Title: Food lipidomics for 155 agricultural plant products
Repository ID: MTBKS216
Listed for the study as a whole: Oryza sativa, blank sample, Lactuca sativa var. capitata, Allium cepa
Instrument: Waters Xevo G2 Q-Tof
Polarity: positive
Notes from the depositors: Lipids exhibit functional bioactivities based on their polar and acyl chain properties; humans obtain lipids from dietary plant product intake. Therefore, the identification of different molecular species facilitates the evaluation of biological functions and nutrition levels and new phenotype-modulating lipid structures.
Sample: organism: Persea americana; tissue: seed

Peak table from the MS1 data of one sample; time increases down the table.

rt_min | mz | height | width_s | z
6.80 | 273.259 | 5.6e2 | 3 | -
6.80 | 718.541 | 4.3e2 | 3 | -
6.80 | 338.341 | 4.0e2 | 3 | -
6.80 | 125.108 | 3.7e2 | 6 | -
6.80 | 931.783 | 3.6e2 | 2 | 1
6.80 | 709.649 | 4.0e2 | 1 | -
6.81 | 708.657 | 1.3e3 | 2 | -
6.81 | 149.022 | 1.1e3 | 11 | -
6.81 | 784.579 | 3.9e2 | 2 | -
6.81 | 114.092 | 4.6e2 | 1 | -
6.82 | 273.254 | 5.4e2 | 3 | -
6.82 | 183.144 | 3.6e2 | 3 | -
6.83 | 936.763 | 4.1e2 | 2 | -
6.83 | 708.647 | 5.9e2 | 2 | -
6.83 | 758.562 | 5.3e2 | 1 | 1
6.83 | 910.760 | 3.8e2 | 4 | -
6.83 | 190.958 | 1.1e3 | 11 | -
6.84 | 517.294 | 3.6e2 | 2 | -
6.84 | 1035.815 | 3.5e2 | 2 | -
6.84 | 129.104 | 6.2e2 | 4 | -
6.84 | 207.160 | 3.5e2 | 2 | -
6.85 | 716.521 | 4.2e2 | 2 | -
6.85 | 906.258 | 9.8e2 | 2 | -
6.85 | 909.233 | 8.8e2 | 2 | -
6.85 | 171.150 | 7.4e2 | 3 | -
6.85 | 908.239 | 5.4e2 | 2 | -
6.85 | 139.122 | 3.7e2 | 6 | -
6.85 | 599.558 | 3.5e2 | 1 | -
6.86 | 392.285 | 6.0e2 | 4 | -
6.86 | 760.597 | 4.8e2 | 1 | -
6.86 | 195.119 | 3.8e2 | 2 | -
6.86 | 858.691 | 3.4e2 | 2 | -
6.86 | 660.635 | 1.1e3 | 3 | -
6.86 | 909.280 | 8.3e2 | 2 | -
6.86 | 427.384 | 5.8e2 | 2 | -
6.86 | 279.161 | 5.4e2 | 3 | -
6.86 | 139.127 | 5.0e2 | 5 | -
6.86 | 696.657 | 4.0e2 | 2 | -
6.87 | 660.622 | 4.5e2 | 2 | -
6.87 | 906.267 | 1.5e3 | 2 | 1
6.87 | 758.575 | 4.5e2 | 3 | -
6.87 | 890.782 | 4.2e2 | 2 | -
6.87 | 125.107 | 5.1e2 | 3 | -
6.87 | 661.650 | 3.6e2 | 1 | -
6.88 | 427.373 | 7.4e2 | 4 | -
6.88 | 892.798 | 4.8e2 | 2 | -
6.88 | 782.562 | 4.3e2 | 6 | -
6.88 | 128.111 | 5.7e2 | 3 | -
6.88 | 906.791 | 4.9e2 | 3 | 1
6.88 | 722.671 | 4.1e2 | 2 | -
6.89 | 786.588 | 6.0e2 | 2 | -
6.90 | 956.808 | 4.1e2 | 2 | -
6.90 | 188.958 | 1.5e3 | 9 | -
6.90 | 760.585 | 7.3e2 | 3 | -
6.90 | 886.764 | 5.0e2 | 2 | -
6.91 | 149.932 | 1.1e3 | 5 | -
6.91 | 279.161 | 7.5e2 | 3 | -
6.91 | 871.573 | 5.7e2 | 2 | -
6.91 | 758.561 | 4.6e2 | 2 | -
6.91 | 900.785 | 4.6e2 | 2 | -
6.91 | 338.344 | 5.5e2 | 6 | -
6.92 | 188.961 | 1.2e3 | 5 | -
6.92 | 867.726 | 5.0e2 | 2 | -
6.92 | 886.739 | 1.1e3 | 2 | -
6.93 | 128.107 | 6.9e2 | 3 | -
6.93 | 301.211 | 4.7e2 | 1 | -
6.93 | 916.787 | 4.5e2 | 4 | -
6.93 | 890.760 | 8.9e2 | 2 | -
6.93 | 866.720 | 6.1e2 | 3 | -
6.93 | 151.124 | 3.3e2 | 9 | -
6.94 | 301.216 | 5.0e2 | 5 | -
6.94 | 219.174 | 3.6e2 | 4 | -
6.94 | 392.287 | 6.8e2 | 3 | -
6.94 | 800.678 | 5.1e2 | 2 | -
6.94 | 782.571 | 4.9e2 | 11 | -
6.94 | 129.103 | 4.6e2 | 4 | -
6.94 | 932.785 | 4.3e2 | 2 | -
6.95 | 207.156 | 4.9e2 | 2 | -
6.95 | 784.584 | 4.1e2 | 6 | -
6.95 | 147.932 | 1.2e3 | 20 | -
6.95 | 226.189 | 3.9e2 | 2 | -
6.95 | 933.802 | 3.8e2 | 2 | -
6.95 | 118.087 | 3.5e2 | 2 | -
6.95 | 840.724 | 3.4e2 | 2 | -
6.96 | 149.931 | 1.1e3 | 4 | -
6.96 | 1061.830 | 3.4e2 | 1 | -
6.97 | 912.763 | 1.3e3 | 6 | 1
6.97 | 1466.999 | 9.0e2 | 2 | 1
6.97 | 149.024 | 1.3e3 | 25 | -
6.97 | 888.764 | 4.5e2 | 1 | -
6.98 | 114.091 | 4.9e2 | 4 | -
6.98 | 849.318 | 4.7e2 | 3 | -
6.98 | 207.165 | 3.7e2 | 2 | -
6.98 | 758.570 | 9.1e2 | 2 | -
6.98 | 913.771 | 7.1e2 | 5 | -
6.98 | 279.159 | 7.0e2 | 2 | -
6.98 | 849.301 | 6.4e2 | 4 | -
6.98 | 167.029 | 6.1e2 | 2 | -
6.98 | 690.495 | 4.5e2 | 4 | -
6.98 | 892.782 | 3.5e2 | 2 | -
